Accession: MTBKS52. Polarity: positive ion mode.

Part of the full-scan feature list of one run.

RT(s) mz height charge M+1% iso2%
1074 112.960 3.3e1 - - -
1074 127.450 2.3e1 - - -
1074 103.961 1.3e1 - - -
1074 109.022 4.4e1 - - -
1075 160.965 2.1e1 - - -
1076 451.796 4.3e1 - - -
1076 414.782 1.9e1 - - -
1077 341.858 1.4e1 - - -
1078 146.978 3.8e1 - - -
1078 351.867 3.8e1 - - -
1078 386.350 2.1e1 - - -
1078 112.964 1.9e1 - - -
1079 114.970 5.6e1 - - -
1079 487.788 2.1e1 - - -
1079 475.772 1.9e1 - - -
1079 509.245 1.4e1 - - -
1079 165.452 7.1e1 - - -
1079 422.829 2.0e1 - - -
1080 531.745 4.8e1 - - -
1081 187.957 2.3e1 - - -
1081 165.971 2.1e1 - - -
1081 232.952 2.8e1 - - -
1081 127.967 1.7e1 - - -
1081 773.566 1.2e1 - - -
1082 112.018 6.2e1 - - -
1082 127.455 1.7e1 - - -
1082 287.891 8.1e1 - - -
1082 173.956 3.7e1 - - -
1082 502.742 1.8e1 - - -
1083 223.985 2.3e1 - - -
1083 568.707 1.3e1 - - -
1083 128.953 5.8e1 - - -
1083 457.798 1.5e1 - - -
1084 414.748 3.6e1 - - -
1084 579.692 2.1e1 - - -
1084 236.956 6.1e1 - - -
1084 174.953 1.4e1 - - -
1085 114.969 4.2e1 - - -
1085 164.451 1.2e1 - - -
1085 287.887 7.8e1 - - -
1085 114.963 3.4e1 - - -
1085 293.843 3.2e1 - - -
1085 339.833 1.7e1 - - -
1086 142.962 6.7e1 - - -
1087 172.001 5.2e1 - - -
1087 431.819 7.5e0 - - -
1087 153.945 2.0e1 - - -
1087 323.876 1.1e1 - - -
1088 186.452 1.7e1 - - -
1088 128.958 5.8e1 - - -
1088 109.022 9.7e0 - - -
1089 114.970 3.6e1 - - -
1089 455.754 2.9e1 - - -
1089 385.832 4.8e1 - - -
1089 172.972 1.2e1 - - -
1089 131.934 1.0e1 - - -
1090 115.982 1.1e1 - - -
1091 338.845 7.0e1 - - -
1091 126.972 1.4e1 - - -
1091 258.894 6.5e1 - - -
1092 159.972 5.6e1 - - -
1092 294.874 1.5e1 - - -
1092 165.454 4.6e1 - - -
1092 551.687 7.1e0 - - -
1093 111.967 1.7e1 - - -
1093 169.976 1.7e1 - - -
1093 166.443 7.1e0 - - -
1093 142.965 5.9e1 - - -
1093 100.507 1.2e1 - - -
1093 102.002 5.2e0 - - -
1094 145.955 2.0e1 - - -
1095 143.964 4.5e1 - - -
1095 146.981 9.6e0 - - -
1095 159.968 5.7e1 - - -
1097 149.972 1.6e1 - - -
1097 101.055 6.1e0 - - -
1097 246.394 4.1e0 - - -
1097 225.899 1.1e1 - - -
1097 351.861 9.1e0 - - -
1097 160.966 7.6e0 - - -
1098 142.964 5.9e1 - - -
1098 114.974 2.4e1 - - -
1098 108.961 5.1e0 - - -
1098 151.952 1.4e1 - - -
1098 259.906 1.3e1 - - -
1098 157.996 1.3e1 - - -
1098 102.016 7.8e0 - - -
1098 169.970 7.1e0 - - -
1098 318.849 4.1e0 - - -
1099 236.945 2.4e1 - - -
1099 108.961 5.1e0 - - -
1099 117.939 1.5e1 - - -
1099 102.026 4.1e0 - - -
1100 338.842 5.3e1 - - -
1100 241.875 1.2e1 - - -
1100 140.956 1.1e1 - - -
1101 185.972 1.8e1 - - -
1101 475.756 4.1e0 - - -
1101 139.027 2.3e1 - - -
1101 112.965 1.5e1 - - -
1102 144.992 2.1e1 - - -
1102 105.961 7.1e0 - - -
1102 380.844 4.1e0 - - -
1103 107.958 9.1e0 - - -
1103 369.815 4.1e0 - - -
1104 111.025 4.9e1 - - -
1104 172.952 5.1e0 - - -
1104 100.019 3.0e0 - - -
1104 128.953 3.2e1 - - -
1104 176.988 6.1e0 - - -
1105 128.957 3.9e1 - - -
1105 408.770 9.1e0 - - -
1105 101.040 8.1e0 - - -
1105 143.094 4.1e0 - - -
1106 139.020 1.3e1 - - -
1106 143.962 4.4e1 - - -
1106 118.941 1.4e1 - - -
1106 388.835 7.1e0 - - -
1107 195.911 8.4e0 - - -
1108 159.977 3.2e1 - - -
1108 107.953 1.1e1 - - -
1108 408.832 6.1e0 - - -
1108 103.959 7.1e0 - - -
1108 142.810 4.1e0 - - -
1109 154.962 2.2e1 - - -
1109 108.963 5.0e0 - - -
1109 117.941 1.7e1 - - -
1109 114.970 1.5e1 - - -
1109 500.786 5.1e0 - - -
1110 145.940 3.3e1 - - -
1110 140.953 1.5e1 - - -
1110 236.929 1.4e1 - - -
1110 102.014 9.5e0 - - -
1111 100.511 6.1e0 - - -
1111 111.965 1.0e1 - - -
1111 225.916 4.1e0 - - -
1112 155.981 4.1e0 - - -
1112 149.955 1.6e1 - - -
1112 414.777 8.1e0 - - -
1113 182.982 7.2e1 - - -
1113 172.006 9.1e0 - - -
1113 101.042 8.1e0 - - -
1113 142.962 5.2e1 - - -
1114 186.959 7.0e1 - - -
1114 210.928 2.0e1 - - -
1114 149.953 1.2e1 - - -
1115 145.955 2.4e1 - - -
1115 119.054 1.1e1 - - -
1115 147.052 6.9e0 - - -
1115 146.935 1.4e1 - - -
1115 126.968 1.0e1 - - -
1116 423.819 5.1e0 - - -
1118 145.941 3.9e1 - - -
1118 139.021 1.7e1 - - -
1119 391.276 4.1e0 - - -
1120 107.955 1.8e1 - - -
1120 114.971 1.1e1 - - -
1121 186.960 5.5e1 - - -
1121 157.029 1.0e1 - - -
1121 191.926 6.1e0 - - -
1122 129.051 9.4e0 - - -
1124 107.950 2.1e1 - - -
1124 100.927 6.6e0 - - -
1124 297.075 3.0e0 - - -
1124 143.966 5.1e1 - - -
1125 130.970 7.1e1 - - -
1125 195.911 1.1e1 - - -
1125 284.922 4.1e0 - - -
1125 339.800 2.0e0 - - -
1126 420.789 6.1e0 - - -
1126 118.947 5.5e1 - - -
1126 304.913 9.6e0 - - -
1126 412.738 6.1e0 - - -
1126 246.853 4.1e0 - - -
1126 187.918 4.1e0 - - -
1127 135.949 3.5e1 - - -
1127 187.963 8.1e0 - - -
1128 111.029 2.9e1 - - -
1128 146.939 2.8e1 - - -
1129 142.706 3.0e0 - - -
1130 170.908 3.0e0 - - -
1130 118.943 4.8e1 - - -
1130 111.980 8.1e0 - - -
1130 314.839 4.7e0 - - -
1130 496.792 2.0e0 - - -
1131 144.963 1.2e1 - - -
1131 211.943 5.1e0 - - -
1131 208.918 3.0e0 - - -
1131 341.830 3.0e0 - - -
1132 182.989 4.7e1 - - -
1132 175.062 4.1e0 - - -
1132 517.721 2.0e0 - - -
1132 102.015 6.1e0 - - -
1132 697.599 3.0e0 - - -
1132 572.625 3.0e0 - - -
1133 290.895 5.1e0 - - -
1133 130.968 6.9e1 - - -
1133 184.980 1.9e1 - - -
1133 139.037 1.2e1 - - -
1133 385.802 6.1e0 - - -
